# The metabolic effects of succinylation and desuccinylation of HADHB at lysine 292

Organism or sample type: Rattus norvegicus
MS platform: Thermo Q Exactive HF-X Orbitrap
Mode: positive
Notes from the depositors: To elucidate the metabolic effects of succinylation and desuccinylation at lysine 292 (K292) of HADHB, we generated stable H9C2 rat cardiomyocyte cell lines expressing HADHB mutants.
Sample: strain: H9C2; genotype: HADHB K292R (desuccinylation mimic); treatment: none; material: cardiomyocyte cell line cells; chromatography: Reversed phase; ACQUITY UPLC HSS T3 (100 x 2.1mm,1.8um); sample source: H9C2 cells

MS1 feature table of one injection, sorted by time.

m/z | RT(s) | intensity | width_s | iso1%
121.0785 | 108 | 2.3e6 | 4 | -
77.0394 | 108 | 2.2e6 | 3 | -
165.5303 | 108 | 2.1e6 | 7 | -
166.6455 | 108 | 1.9e6 | 7 | -
88.0220 | 108 | 1.5e6 | 10 | -
439.5691 | 108 | 1.1e6 | 5 | -
593.1572 | 108 | 1.1e6 | 13 | -
168.0656 | 108 | 8.6e5 | 18 | -
447.1187 | 108 | 8.6e5 | 7 | -
83.0861 | 108 | 8.5e5 | 50 | -
201.4614 | 108 | 8.1e6 | 6 | 43
166.1126 | 108 | 3.6e6 | 6 | -
195.0053 | 108 | 3.4e6 | 68 | -
301.6876 | 108 | 2.0e6 | 9 | -
329.6779 | 108 | 1.9e6 | 6 | 57
120.0974 | 108 | 1.9e6 | 8 | -
280.0273 | 108 | 1.7e6 | 10 | -
112.0508 | 108 | 1.4e6 | 22 | -
171.1378 | 108 | 1.4e6 | 49 | -
172.0965 | 108 | 1.2e6 | 9 | -
181.1223 | 108 | 1.1e6 | 22 | -
115.9645 | 108 | 1.0e6 | 34 | -
380.1488 | 108 | 8.9e5 | 14 | -
348.9902 | 108 | 8.3e5 | 24 | -
80.0500 | 109 | 9.8e6 | 32 | -
90.5265 | 109 | 6.7e6 | 103 | -
591.9814 | 109 | 3.0e6 | 84 | -
115.0391 | 109 | 2.5e6 | 25 | -
242.1182 | 109 | 1.5e6 | 10 | -
135.0807 | 109 | 1.3e6 | 10 | -
76.0649 | 109 | 8.1e5 | 24 | -
81.5212 | 110 | 6.2e6 | 136 | -
343.8649 | 110 | 4.1e6 | 7 | 54
439.2352 | 110 | 2.4e6 | 7 | -
329.4271 | 110 | 1.9e6 | 7 | -
109.0452 | 110 | 1.3e6 | 13 | -
419.3158 | 110 | 1.2e6 | 37 | -
137.0711 | 110 | 9.8e5 | 40 | -
328.0111 | 110 | 9.5e5 | 9 | -
214.0896 | 110 | 8.5e5 | 5 | -
